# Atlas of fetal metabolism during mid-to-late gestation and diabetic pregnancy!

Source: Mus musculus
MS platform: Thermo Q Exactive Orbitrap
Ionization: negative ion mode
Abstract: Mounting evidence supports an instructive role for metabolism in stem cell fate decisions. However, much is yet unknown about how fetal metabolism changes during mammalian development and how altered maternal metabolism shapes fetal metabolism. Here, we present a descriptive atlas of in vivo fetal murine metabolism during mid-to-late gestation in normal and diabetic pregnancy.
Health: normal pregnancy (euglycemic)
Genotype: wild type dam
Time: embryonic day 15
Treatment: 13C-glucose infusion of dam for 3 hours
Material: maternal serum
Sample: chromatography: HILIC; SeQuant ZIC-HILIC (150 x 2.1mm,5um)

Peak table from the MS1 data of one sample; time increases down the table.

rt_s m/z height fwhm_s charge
376 99.0435 1.4e5 22 -
376 290.0869 1.2e5 29 1
376 283.0671 3.8e4 22 -
376 200.0546 3.3e4 22 -
376 83.0122 3.2e4 38 -
376 262.1284 3.2e4 16 -
376 203.1024 2.7e4 22 -
376 273.0273 2.4e4 19 -
376 174.0758 2.0e4 35 -
376 178.1071 1.6e4 16 -
376 156.1013 1.6e4 45 -
379 164.0370 2.7e5 19 -
379 189.0866 1.1e5 22 -
379 201.1230 1.0e5 19 -
379 141.0152 6.3e4 25 -
379 327.1578 4.4e4 22 -
379 159.0393 4.2e4 22 -
379 185.0052 4.1e4 19 -
379 347.0568 3.9e4 16 -
379 200.0661 3.5e4 22 -
379 184.9870 3.5e4 42 -
379 160.0961 3.4e4 25 -
379 160.0597 3.0e4 22 -
379 348.1377 2.9e4 22 -
379 137.9849 2.3e4 32 -
379 356.1181 2.2e4 16 -
379 135.0495 2.0e4 16 -
382 245.1130 1.5e5 22 1
382 175.0596 1.4e5 22 -
382 243.1224 6.9e4 19 -
382 334.9900 6.4e4 38 -
382 308.9939 3.8e4 25 -
382 342.1177 3.7e4 22 -
382 383.1121 3.2e4 13 -
382 304.1002 2.2e4 13 -
382 306.9936 1.7e4 22 -
382 88.0024 1.6e4 23 -
382 220.1456 1.6e4 47 -
386 287.0508 3.2e5 23 1
386 146.0442 1.4e5 23 -
386 359.0966 8.8e4 20 -
386 262.1218 7.2e4 23 -
386 195.0734 7.0e4 16 -
386 341.1196 5.9e4 13 -
386 309.0056 5.7e4 63 -
386 122.9659 4.1e4 25 -
386 311.0025 2.9e4 57 -
386 328.1241 2.7e4 13 -
386 298.9120 2.1e4 19 -
386 154.9456 2.0e4 38 -
386 404.1037 1.9e4 13 -
389 103.0020 1.5e5 35 -
389 173.0805 1.1e5 19 -
389 345.0671 7.5e4 20 -
389 251.0021 6.2e4 13 -
389 177.0752 2.9e4 13 -
389 367.0640 2.6e4 19 -
389 405.1507 2.2e4 13 -
389 340.9845 2.2e4 16 -
389 246.0044 2.1e4 16 -
389 123.9004 2.1e4 63 -
392 102.0544 4.5e5 23 -
392 303.0568 4.4e5 23 1
392 333.0672 4.1e5 16 1
392 331.0516 2.6e5 20 -
392 189.0014 2.5e5 16 -
392 347.0827 1.5e5 20 -
392 361.0620 1.2e5 16 -
392 378.1071 9.6e4 20 -
392 182.9711 7.9e4 47 -
392 359.0828 6.7e4 16 -
392 344.1445 3.6e4 16 -
392 221.0109 3.5e4 16 -
392 95.0035 2.6e4 69 -
395 191.0545 4.5e5 26 1
395 197.0205 3.1e5 20 -
395 359.0464 2.8e5 23 1
395 357.0296 2.3e5 16 -
395 210.9998 1.1e5 22 -
395 183.0293 9.5e4 29 -
395 154.0162 8.1e4 26 -
395 248.0586 7.4e4 23 -
395 316.0022 6.8e4 16 -
395 413.0695 5.6e4 13 -
395 178.0704 5.5e4 20 -
395 379.0277 4.2e4 13 -
395 246.9598 4.0e4 20 -
395 444.9577 3.7e4 16 -
398 205.0362 5.4e5 16 2
398 224.9782 3.4e5 13 -
398 142.9155 3.1e5 28 -
398 140.9175 2.8e5 31 -
398 166.9965 2.3e5 22 -
398 270.9448 1.6e5 16 -
398 272.9427 1.6e5 19 -
398 230.9683 1.5e5 13 -
398 216.9525 1.5e5 13 -
398 228.9702 1.5e5 13 -
398 270.9259 1.3e5 13 -
398 268.9279 1.2e5 13 -
398 257.0766 1.2e5 16 -
398 96.9757 1.0e5 234 -
398 207.0496 9.6e4 47 -
398 377.0568 8.9e4 20 -
398 318.0000 7.6e4 16 -
398 244.9632 7.0e4 340 -
398 212.7843 6.9e4 15 -
398 135.0112 6.4e4 44 -
398 279.0514 5.8e4 16 -
398 228.0862 4.0e4 26 -
398 213.0765 3.2e4 75 -
402 411.0807 5.8e5 19 1
402 168.0168 3.7e5 22 -
402 252.8828 3.7e5 19 -
402 339.0001 2.9e5 15 -
402 337.0025 2.8e5 15 -
402 197.8064 2.3e5 36 -
402 195.8093 1.8e5 33 -
402 214.9545 1.6e5 13 -
402 279.0028 1.5e5 16 -
402 214.7815 1.4e5 19 -
402 305.0434 1.4e5 28 -
402 216.7792 1.3e5 19 -
402 199.8035 1.2e5 33 -
402 359.1555 1.2e5 16 -
402 253.0180 9.5e4 12 -
402 185.0205 9.5e4 19 -
402 124.0133 8.7e4 19 -
402 272.0531 7.7e4 28 -
402 137.0323 6.9e4 13 -
402 127.0384 6.7e4 16 -
402 332.8579 5.4e4 13 -
402 330.8598 4.5e4 13 -
402 125.0339 4.3e4 16 -
402 323.0776 4.2e4 20 -
405 239.1136 4.4e5 18 -
405 293.0534 4.0e5 15 -
405 254.8808 4.0e5 19 -
405 202.9962 3.7e5 15 -
405 167.0417 2.8e5 9 -
405 448.1298 2.1e5 15 -
405 269.0136 2.1e5 15 -
405 167.0759 1.8e5 19 -
405 267.9910 1.7e5 21 -
405 182.8234 1.6e5 12 -
405 454.1499 1.5e5 15 -
405 295.0501 1.2e5 18 -
405 267.0167 1.2e5 12 -
405 203.0546 1.2e5 60 -
405 204.9934 1.2e5 12 -
405 273.1081 1.0e5 18 -
405 239.0021 1.0e5 15 -
405 201.0752 8.7e4 18 -
405 184.8214 8.6e4 12 -
405 167.0297 7.1e4 9 -
405 167.0496 5.8e4 26 -
408 262.9946 5.2e5 18 -
408 260.9966 4.8e5 18 -
408 283.0285 4.1e5 15 -
408 138.8736 2.9e5 18 -
408 136.8758 2.5e5 21 -
408 181.0703 2.4e5 24 -
408 330.9173 2.2e5 12 -
408 110.9740 2.1e5 18 -
408 286.9107 2.0e5 12 -
408 312.9068 1.7e5 12 -
408 209.9326 1.7e5 12 -
408 292.0032 1.6e5 15 -
408 174.0391 1.5e5 24 -
408 285.0441 1.4e5 12 -
408 290.0053 1.3e5 21 -
408 288.9913 1.3e5 15 -
408 160.0234 1.1e5 12 -
408 224.0008 1.0e5 15 -
408 130.9556 1.0e5 21 -
408 332.9144 1.0e5 12 -
408 140.8707 9.4e4 21 -
408 220.0570 9.2e4 15 -
408 288.9077 9.1e4 18 -
408 80.9636 8.9e4 28 -
408 187.0903 8.7e4 12 -
408 282.0322 8.6e4 12 -
408 96.9625 6.3e4 24 -
408 196.8322 6.0e4 18 -
408 181.0585 6.0e4 12 -
411 292.0889 6.1e5 15 -
411 168.8346 4.6e5 21 -
411 94.9234 4.4e5 30 -
411 330.0177 4.3e5 15 1
411 247.0922 4.2e5 18 -
411 313.0551 4.2e5 18 1
411 173.0075 4.0e5 30 -
411 259.1223 3.8e5 15 -
411 336.0379 3.3e5 11 -
411 172.8284 3.2e5 21 -
411 289.0786 3.2e5 11 -
411 288.0655 3.0e5 15 1
411 338.0358 3.0e5 15 -
411 236.0762 2.9e5 18 -
411 348.0855 2.8e5 18 -
